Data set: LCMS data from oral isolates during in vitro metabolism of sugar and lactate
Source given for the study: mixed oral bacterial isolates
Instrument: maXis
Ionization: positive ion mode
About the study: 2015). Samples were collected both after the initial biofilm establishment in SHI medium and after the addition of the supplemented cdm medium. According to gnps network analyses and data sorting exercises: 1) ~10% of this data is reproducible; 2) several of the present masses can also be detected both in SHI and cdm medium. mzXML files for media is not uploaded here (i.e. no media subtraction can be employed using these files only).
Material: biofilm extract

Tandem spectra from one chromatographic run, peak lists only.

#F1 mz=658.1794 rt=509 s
Abundant (over 30%)	616.1749	617.1779
Less abundant (5 to 30%)	556.1784	557.1627	558.1647	559.1702	614.1872	618.1818	619.1754
Low abundance (up to 5%)	463.8067	489.6815	495.0117	615.1714	634.1729

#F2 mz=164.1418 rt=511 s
Abundant (over 30%)	164.1436
Less abundant (5 to 30%)	106.9515	125.9892	134.0962	135.0987	135.9428	136.1123	145.9984	149.1167	162.1259

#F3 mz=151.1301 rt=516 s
Abundant (over 30%)	135.1037
Less abundant (5 to 30%)	120.0811	134.0960	136.1074	151.1311
Low abundance (up to 5%)	107.0716	115.0524	121.0843	123.0990	132.0044

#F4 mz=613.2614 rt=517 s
Abundant (over 30%)	557.1626	558.1646
Less abundant (5 to 30%)	324.9541	391.9391	416.2039	428.0329	498.1500	543.1389	555.1658	582.2467	606.9419
Low abundance (up to 5%)	499.1576	521.2224	541.1452

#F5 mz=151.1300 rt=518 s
Abundant (over 30%)	134.0960	135.1042
Less abundant (5 to 30%)	120.0800	136.1080	151.1311
Low abundance (up to 5%)	94.0698	95.0773	122.0950	148.1050

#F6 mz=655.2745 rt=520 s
Abundant (over 30%)	616.1758	617.1780
Less abundant (5 to 30%)	249.1514	322.1330	346.0729	351.1935	534.2151	557.1636	558.1744	561.1618	599.0197	614.1853	618.1762	625.2524

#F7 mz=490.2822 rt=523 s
Abundant (over 30%)	490.2840
Less abundant (5 to 30%)	232.9562	257.1020	335.9336	342.1654	392.8851	413.4514	415.8993	421.2495	432.9135	444.4975	446.2242	447.2199	450.0829

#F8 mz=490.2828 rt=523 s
Abundant (over 30%)	490.2835
Less abundant (5 to 30%)	198.0820	247.8839	341.1623	342.1623	351.0146	389.8496	419.2096	423.4090	428.1522	431.4695	446.2179	447.2296	460.2341

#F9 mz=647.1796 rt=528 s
Abundant (over 30%)	644.0107	645.0126
Less abundant (5 to 30%)	193.9886	331.2154	398.2404	438.2089	449.9180	499.2003	506.2820	533.2127	555.1293	567.8953	586.3546	647.1817

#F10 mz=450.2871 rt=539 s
Abundant (over 30%)	450.2891
Less abundant (5 to 30%)	135.0000	153.1265	192.9339	220.8961	234.9835	242.9267	344.1702	357.9276	362.9225	390.0380	406.2258	420.2451	434.1149

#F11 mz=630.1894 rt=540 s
Abundant (over 30%)	630.1885
Less abundant (5 to 30%)	205.9025	320.8875	325.2050	362.7671	447.1993	460.9052	537.2184	539.2361	557.1665	559.1815	571.1818	572.1803	609.9213

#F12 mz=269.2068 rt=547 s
Abundant (over 30%)	269.2067
Less abundant (5 to 30%)	107.0874	143.9947	145.1011	189.0149	196.1401	203.1049	206.9291	221.9713	225.0299	226.1479	229.2139	237.9707	246.2542

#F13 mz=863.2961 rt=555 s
Abundant (over 30%)	242.2854	622.0273
Less abundant (5 to 30%)	325.2124	359.0281	396.1820	549.2324	602.9084	621.5019	623.0320	624.7659	748.7579	774.7493	813.2563	859.4812

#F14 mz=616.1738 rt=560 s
Abundant (over 30%)	557.1626	616.1757
Less abundant (5 to 30%)	498.1507	558.1616	559.1680	585.6420	614.1797
Low abundance (up to 5%)	257.1053	343.2134	357.8864	425.9519	499.1440	557.2277	599.4682

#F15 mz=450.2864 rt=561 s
Abundant (over 30%)	450.2886
Less abundant (5 to 30%)	126.0652	173.0805	210.9970	273.0915	298.2732	302.1290	367.1510	406.1432	406.2243	407.2362	412.1738	421.2458	430.1820

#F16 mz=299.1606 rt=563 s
Abundant (over 30%)	299.1613
Less abundant (5 to 30%)	135.1111	151.9740	204.9357	207.1153	237.2223	240.9952	243.1752	253.1952	258.2781	259.2927	260.9747	275.1312	297.1786

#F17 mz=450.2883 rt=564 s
Abundant (over 30%)	450.2930
Less abundant (5 to 30%)	293.1916	298.2677	302.9011	328.1550	372.1369	376.2408	382.3882	392.9485	406.2261	407.2342	411.0150	428.3212	448.2778

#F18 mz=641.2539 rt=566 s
Abundant (over 30%)	247.1294	337.1019	338.1331	366.1374	462.2095	493.1317	522.9686	559.8852	565.2401	608.2264	641.2587
Less abundant (5 to 30%)	341.2142	417.2276	571.0112

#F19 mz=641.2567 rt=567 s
Abundant (over 30%)	144.0783	262.1301	263.1138	307.1449	323.1627	370.1507	420.2208	484.0520	516.1142	544.4714	546.4003	546.9913	566.2416	593.1939

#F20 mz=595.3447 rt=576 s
Abundant (over 30%)	348.9704	365.1404	567.2073	568.2214	593.3461	595.3415
Less abundant (5 to 30%)	104.1035	133.0824	221.1298	287.1686	291.2284	336.6999	395.9402	593.6865

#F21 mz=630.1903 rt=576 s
Abundant (over 30%)	102.0667	571.1846	630.1890
Less abundant (5 to 30%)	290.1768	315.1769	345.2588	365.1345	510.7115	537.1354	557.1654	559.1842	573.1957	610.7029	613.3370

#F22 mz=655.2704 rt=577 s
Abundant (over 30%)	365.1316	616.1740	617.1793	655.2700
Less abundant (5 to 30%)	233.0776	271.1052	296.1328	345.8618	476.1800	490.2034	557.1052	557.1622	618.1646	624.7257

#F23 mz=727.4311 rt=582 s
Abundant (over 30%)	727.4343
Less abundant (5 to 30%)	144.0782	177.1084	365.1360	375.2144	383.1098	384.1061	386.2036	557.2087	643.8927	686.3760	686.4438	724.9690	725.4559

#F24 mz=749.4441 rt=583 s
Abundant (over 30%)	749.4462
Less abundant (5 to 30%)	133.0860	218.1244	365.1362	366.1403	477.9933	541.0956	583.9235	587.4540	705.4301	705.9189	705.9600	726.3986	746.4551

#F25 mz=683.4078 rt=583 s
Abundant (over 30%)	365.1341	683.4040
Less abundant (5 to 30%)	340.0791	341.2047	366.1366	546.2652	554.8387	594.1717	638.1836	638.9078	655.2773	656.1500	680.9357	681.2549

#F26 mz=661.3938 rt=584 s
Abundant (over 30%)	661.3939
Less abundant (5 to 30%)	102.0667	166.0852	337.1091	341.2085	353.7081	365.1331	551.3097	599.3607	617.1744	618.1829	657.9830	658.2025	658.9329

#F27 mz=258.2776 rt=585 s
Abundant (over 30%)	258.2783
Less abundant (5 to 30%)	111.0823	145.1193	154.9346	157.9841	186.0360	190.9625	197.9645	219.1010	220.1661	239.2280	240.2674	255.9767	256.3003

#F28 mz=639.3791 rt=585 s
Abundant (over 30%)	639.3806
Less abundant (5 to 30%)	133.0815	166.0878	313.2156	337.0908	365.1348	371.1621	484.3102	486.3446	515.7795	516.8513	595.8529	621.6952	636.3599

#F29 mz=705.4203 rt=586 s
Abundant (over 30%)	365.1346	644.0071	705.4147
Less abundant (5 to 30%)	184.0732	291.2182	321.9509	341.2067	388.2960	397.2839	511.7376	564.5662	566.3361	630.1847	645.0169

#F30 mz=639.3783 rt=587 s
Abundant (over 30%)	639.3783
Less abundant (5 to 30%)	135.0000	244.1598	337.0981	403.8682	413.7873	519.9371	528.3389	538.8297	581.1088	601.2479	605.2659	636.9026	637.3916

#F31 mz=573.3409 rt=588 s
Abundant (over 30%)	573.3411
Less abundant (5 to 30%)	220.0243	236.8329	257.2998	313.1064	376.0938	387.7891	437.4843	445.4754	489.7959	492.5747	515.0565	570.6209	571.6197

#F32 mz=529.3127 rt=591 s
Abundant (over 30%)	529.3118
Less abundant (5 to 30%)	177.1170	217.1027	221.1357	306.8414	322.2330	326.1209	366.3162	423.2532	441.8661	458.6903	486.2567	489.2368	526.8089

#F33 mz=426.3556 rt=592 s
Abundant (over 30%)	426.3587
Less abundant (5 to 30%)	135.1157	144.1033	153.9922	166.1645	179.0026	180.9677	183.9841	199.0664	315.1947	339.2942	340.3030	349.3945	356.3631

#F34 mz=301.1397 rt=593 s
Abundant (over 30%)	301.1400
Less abundant (5 to 30%)	122.0662	165.0404	181.0828	183.8491	186.0929	192.8952	214.0229	225.0979	253.1094	260.1281	281.1284	298.6794	299.1956

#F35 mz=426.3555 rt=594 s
Abundant (over 30%)	426.3578
Less abundant (5 to 30%)	178.9359	200.0024	248.1189	304.9478	314.2096	325.8190	349.2158	359.2617	365.9392	384.4611	385.8085	407.2226	417.3167

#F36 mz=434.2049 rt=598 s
Abundant (over 30%)	404.1606	419.1770	434.2081
Less abundant (5 to 30%)	112.9888	252.1289	260.1104	344.1368	344.9188	346.1444	358.1529	359.1633	373.1932	386.1500	405.1616

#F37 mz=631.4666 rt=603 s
Abundant (over 30%)	327.2288
Less abundant (5 to 30%)	328.2312	631.4704
Low abundance (up to 5%)	329.2358	345.2387

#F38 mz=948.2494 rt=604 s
Abundant (over 30%)	327.2286	328.2350
Less abundant (5 to 30%)	135.0060	325.2155	329.2402	343.0620	572.2766	644.0068	644.0491	762.8572	831.3699	834.2588	855.2675	906.6895

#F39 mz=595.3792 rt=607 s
Abundant (over 30%)	595.3809
Less abundant (5 to 30%)	233.1933	265.0965	329.2393	469.2360	478.2112	479.2127
Low abundance (up to 5%)	184.1137	234.0968	481.2101	510.2877	571.4821	573.2772	593.3706

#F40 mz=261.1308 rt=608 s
Abundant (over 30%)	261.1291
Less abundant (5 to 30%)	109.0965	163.0293	172.0655	187.0881	198.1213	217.0706	218.0833	221.9890	227.0736	236.0068	244.0480	244.1381	259.2829

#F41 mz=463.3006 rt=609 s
Abundant (over 30%)	463.3028
Less abundant (5 to 30%)	180.9758	215.0987	241.0075	298.9101	322.0081	325.9377	327.2397	364.3687	370.7866	377.1948	437.2432	438.9553	440.3282

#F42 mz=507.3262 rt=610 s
Abundant (over 30%)	507.3270
Less abundant (5 to 30%)	155.0659	171.0624	381.1936
Low abundance (up to 5%)	111.0384	127.0333	216.0982	238.1703	259.1164	287.1369	354.8470	387.4524	446.0514	455.0705

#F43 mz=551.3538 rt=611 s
Abundant (over 30%)	551.3548
Less abundant (5 to 30%)	133.0844	135.0024	184.0732	185.0818	202.0795	332.8911	335.0916	385.9183	462.5006	464.8834	466.8550	518.1917	531.2985

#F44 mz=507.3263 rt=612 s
Abundant (over 30%)	507.3272
Less abundant (5 to 30%)	127.0324	171.0619	229.0692	243.1178	259.1125	270.9743	296.2391	329.1867	331.2227	360.1791	421.3720	438.8676	478.7813

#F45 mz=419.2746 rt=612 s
Abundant (over 30%)	419.2755
Less abundant (5 to 30%)	314.9616
Low abundance (up to 5%)	119.9666	170.9292	171.8985	220.9524	265.9136	270.3129	283.2515	284.2740	286.9142	293.1322	322.0367	394.1524

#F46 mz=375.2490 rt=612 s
Abundant (over 30%)	375.2495
Less abundant (5 to 30%)	130.9973	220.9021	220.9346	223.0310	228.9337	240.1616	305.9810	325.1262	333.9012	344.0508	357.4272	373.1933	373.2336

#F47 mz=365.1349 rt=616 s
Abundant (over 30%)	365.1330
Less abundant (5 to 30%)	115.0353	128.0011	208.9726	212.9385	219.8711	249.9565	285.0698	311.9280	318.8839	325.2166	326.1428	327.2255	363.2453

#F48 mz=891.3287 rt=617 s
Abundant (over 30%)	270.3157	622.0284
Less abundant (5 to 30%)	271.3197	468.9905	540.0109	574.7030	619.9006	622.0956	623.0382	705.1169	751.7183	766.2422	846.4907	853.7034

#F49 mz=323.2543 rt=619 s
Abundant (over 30%)	323.2546
Less abundant (5 to 30%)	111.0803	121.1051	127.1110	139.1053	144.8581	172.1125	178.1649	196.1792	234.9715	265.2715	266.2655	305.2505	307.7068

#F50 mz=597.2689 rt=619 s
Abundant (over 30%)	567.2205	568.2184	597.2671
Less abundant (5 to 30%)	220.1308	293.1779	433.1952	454.6885	473.7000	523.2463	524.2438	542.3420	569.2200	570.2458	595.3812

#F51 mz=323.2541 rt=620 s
Abundant (over 30%)	323.2553
Less abundant (5 to 30%)	95.0828	121.0985	135.1065	149.1314	210.8960	215.1776	237.0782	258.0604	263.1946	265.9202	283.2612	318.1060	321.2446

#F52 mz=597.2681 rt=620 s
Abundant (over 30%)	567.2247	568.2316	597.2702
Less abundant (5 to 30%)	262.9493	297.1237	441.3563	442.1804	495.2002	524.2379	535.1866	575.2900	580.5672	582.2598	595.3745

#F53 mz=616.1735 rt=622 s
Abundant (over 30%)	557.1631	616.1780
Less abundant (5 to 30%)	336.9850	347.8785	393.9906	485.1302	493.5960	499.1308	530.2531	540.0099	555.1708	558.1624	596.4509	614.1686

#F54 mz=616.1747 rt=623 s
Abundant (over 30%)	557.1607	616.1733
Less abundant (5 to 30%)	283.2649	305.2016	316.3440	448.1764	489.1268	498.1495	543.1484	554.9091	556.1522	558.0112	558.1660	614.1860

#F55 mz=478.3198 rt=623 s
Abundant (over 30%)	434.2630	478.3191
Less abundant (5 to 30%)	285.1336	290.0748	330.2073	388.1616	413.9411	414.1415	430.1764	435.2643	445.1899	449.2710	450.2874	476.3217

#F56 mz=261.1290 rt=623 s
Abundant (over 30%)	261.1285
Less abundant (5 to 30%)	158.1192	162.9429	163.0293	164.9714	194.0940	203.1440	215.1103	218.1685	219.9535	222.1847	228.9668	249.9091	259.2829

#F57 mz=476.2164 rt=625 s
Abundant (over 30%)	329.2011	388.1656	411.1116	415.1893	460.2476	476.2191
Less abundant (5 to 30%)	173.0773	238.9633	247.1293	323.0625	345.2331	362.1307	430.8785	444.1881

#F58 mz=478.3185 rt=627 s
Abundant (over 30%)	478.3188
Less abundant (5 to 30%)	136.0611	162.1259	173.0785	261.0742	357.1750	395.2317	403.7318	422.1239	434.2592	434.8119	435.2353	445.3536	475.3634

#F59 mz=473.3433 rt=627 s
Abundant (over 30%)	473.3454
Less abundant (5 to 30%)	143.9922	209.8969	230.9435	268.3009	282.9065	326.1640	359.7712	366.8954	366.9488	410.9303	431.8621	433.8911	439.1052

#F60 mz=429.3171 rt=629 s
Abundant (over 30%)	429.3170
Less abundant (5 to 30%)	123.1152	136.9215	239.9026	267.9719	311.2815	335.1790	338.8362	348.0641	359.2167	367.8111	378.4598	387.1547	400.2369

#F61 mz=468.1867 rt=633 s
Abundant (over 30%)	468.1886
Less abundant (5 to 30%)	130.0628	130.9814	148.1196	233.9597	282.9167	320.8877	350.7015	395.0262	396.1698	413.7587	430.9240	441.2140	466.5367

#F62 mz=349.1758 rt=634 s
Abundant (over 30%)	349.1754
Less abundant (5 to 30%)	142.1568	206.9347	218.1185	223.9532	226.9355	230.8135	270.1394	270.3157	281.9834	300.0189	301.2201	321.2227	347.2660

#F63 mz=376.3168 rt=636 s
Abundant (over 30%)	376.3177
Less abundant (5 to 30%)	165.9237	242.9702	272.0531	288.9269	290.1426	309.2074	313.2085	319.8261	328.9556	346.9546	350.1202	354.8806	374.6517

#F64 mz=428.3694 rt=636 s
Abundant (over 30%)	428.3680
Less abundant (5 to 30%)	109.9671	148.9782	191.1440	203.0878	279.8719	303.8923	311.2986	341.8577	361.9337	369.9209	411.8382	411.9675	413.3825

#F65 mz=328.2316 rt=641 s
Abundant (over 30%)	328.2296
Less abundant (5 to 30%)	128.0618	143.8824	205.8597	233.0716	244.9129	246.9197	262.9236	286.3099	287.1962	287.3190	322.8693	326.2180	326.3762

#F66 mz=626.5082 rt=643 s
Abundant (over 30%)	327.2283
Less abundant (5 to 30%)	322.2694	323.2754	325.2123	328.2314	567.1667	623.0350	624.0295
Low abundance (up to 5%)	324.2761	329.2397	345.2421	552.1541	554.1550	565.1518

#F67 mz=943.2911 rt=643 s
Abundant (over 30%)	322.2711
Less abundant (5 to 30%)	323.2731	324.2771	644.0119
Low abundance (up to 5%)	135.0046	327.2180	446.8712	471.7957	627.1686	628.1550	645.0153	753.3991	822.7218	868.7066

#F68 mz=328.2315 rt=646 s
Abundant (over 30%)	284.1329	285.2766	286.3098	287.3121	292.9425	328.2319
Less abundant (5 to 30%)	156.0016	158.9686	198.0847	245.9292	258.8984	285.1503	325.9159	326.3041

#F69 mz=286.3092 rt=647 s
Abundant (over 30%)	286.3095
Less abundant (5 to 30%)	284.3284
Low abundance (up to 5%)	139.0442	151.0134	159.1168	186.0577	228.9336	239.0156	247.1293	267.2100	268.2977	279.8819	279.9285	284.2874

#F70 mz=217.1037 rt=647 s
Abundant (over 30%)	217.1054
Less abundant (5 to 30%)	100.9898	135.9219	150.0416	158.0666	174.9017	204.1158	215.1366

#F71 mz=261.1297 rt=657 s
Abundant (over 30%)	259.2798	261.1336
Less abundant (5 to 30%)	107.9666	128.9914	131.0497	158.9964	192.9396	204.1358	212.9733	220.9288	222.1848	226.9087	241.0693	245.1280

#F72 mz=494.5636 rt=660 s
Abundant (over 30%)	494.5634
Less abundant (5 to 30%)	196.8990	264.9863	270.3064	310.8147	315.8806	354.8733	377.9296	385.9144	410.2487	425.9149	447.9027	452.2220	480.7955

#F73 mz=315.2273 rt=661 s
Abundant (over 30%)	315.2298
Less abundant (5 to 30%)	144.0499	150.0588	171.9299	176.9953	220.9052	223.9088	224.9105	247.8339	251.9237	268.7839	275.1114	293.9023	297.1888

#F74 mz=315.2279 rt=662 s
Abundant (over 30%)	315.2275
Less abundant (5 to 30%)	139.0443	149.0606	176.9026	203.9596	220.9406	239.1419	268.3044	269.2996	271.9121	278.9339	281.1120	282.6992	290.0479

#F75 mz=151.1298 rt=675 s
Abundant (over 30%)	135.1040
Less abundant (5 to 30%)	120.0806	134.0961	136.1076	151.1308

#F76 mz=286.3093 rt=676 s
Abundant (over 30%)	286.3091
Less abundant (5 to 30%)	123.1196	134.0675	153.0577	161.0932	170.1095	178.1330	201.1611	203.1447	253.0305	254.1969	256.1234	265.1776	284.1165

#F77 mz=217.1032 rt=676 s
Abundant (over 30%)	217.1036
Less abundant (5 to 30%)	127.0100	135.1042	143.0910	156.0863	156.8855	160.9296	162.1133	167.0794	180.8795	188.1485	189.1080	211.2082

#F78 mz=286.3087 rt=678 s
Abundant (over 30%)	286.3091
Less abundant (5 to 30%)	105.0704	111.1223	123.0843	127.1446	137.0287	140.9233	149.1008	161.0053	161.0930	165.1249	217.1615	223.9475	263.1623

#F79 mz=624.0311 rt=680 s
Abundant (over 30%)	622.0279
Less abundant (5 to 30%)	373.9652	393.9672	415.9733	477.9862	540.0061
Low abundance (up to 5%)	331.9558	351.9571	413.9759	455.9841	457.9841	475.9907	558.0143	559.0120

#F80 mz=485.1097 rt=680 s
Abundant (over 30%)	485.1114
Less abundant (5 to 30%)	146.0992	158.9664	285.9175	334.8622	349.2125	378.2858	382.1315	416.8458	430.7094	437.1879	442.7874	465.4115	483.2032

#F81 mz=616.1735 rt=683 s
Abundant (over 30%)	557.1596	616.1736
Less abundant (5 to 30%)	181.1581	243.1536	333.2764	361.9115	400.9144	451.8881	498.1468	540.8742	556.1717	558.1713	559.1693	613.3922

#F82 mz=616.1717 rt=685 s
Abundant (over 30%)	557.1624	558.1645	616.1752
Less abundant (5 to 30%)	155.9670	332.9966	420.8415	498.1521	499.1672	547.7739	550.9132	557.2657	559.1565	613.5400	614.1790

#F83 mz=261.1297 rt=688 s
Abundant (over 30%)	261.1313
Less abundant (5 to 30%)	95.0867	178.9628	202.8923	203.1391	218.0511	219.1281	219.8918	220.1102	232.9260	239.1481	246.1543	259.1005	259.1614

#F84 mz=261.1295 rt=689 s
Abundant (over 30%)	261.1308
Less abundant (5 to 30%)	134.9978	135.1158	147.0799	180.9651	199.8648	201.1555	209.0704	214.9208	217.1410	218.1275	239.0897	259.0941	259.2767

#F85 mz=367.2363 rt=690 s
Abundant (over 30%)	327.2295	365.1360	367.2409
Less abundant (5 to 30%)	107.0833	111.1160	121.1051	138.9856	156.1336	186.9983	196.8935	294.1773	321.1303	323.9146	331.2194

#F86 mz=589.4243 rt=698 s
Abundant (over 30%)	589.4276
Less abundant (5 to 30%)	135.0000	259.0811	265.9557	304.2679	304.9271	305.2644	310.2008	339.8479	367.8568	415.1446	421.3720	507.0079	556.1522

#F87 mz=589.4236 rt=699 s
Abundant (over 30%)	589.4255
Less abundant (5 to 30%)	304.2589	312.1949	316.1989	330.8533	446.3202	495.9507	500.2370	504.9396	519.8553	526.0814	561.1807	564.9398	586.2628

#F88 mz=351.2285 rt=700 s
Abundant (over 30%)	351.2297
Less abundant (5 to 30%)	113.0798	134.0398	184.0737	203.9113	230.9498	231.0919	256.0851	283.2014	308.9964	309.2148	310.2206	327.2244	349.1785

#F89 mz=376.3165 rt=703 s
Abundant (over 30%)	376.3183
Less abundant (5 to 30%)	130.9313	149.0633	255.0702	275.0916	293.9861	306.9811	324.9792	331.2084	334.8512	362.9911	363.2490	369.2477	371.9987

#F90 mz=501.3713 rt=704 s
Abundant (over 30%)	501.3730
Less abundant (5 to 30%)	121.1051	150.1270	194.9379	353.3715	353.4127	362.9266	392.9089	398.8963	401.0775	412.8488	422.7501	465.3340	499.1989

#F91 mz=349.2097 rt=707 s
Abundant (over 30%)	349.2104
Less abundant (5 to 30%)	94.0609	121.1007	156.8829	163.1082	184.0732	250.9422	278.9040	281.1954	309.2190	311.2406	327.2254	329.2771	331.2663
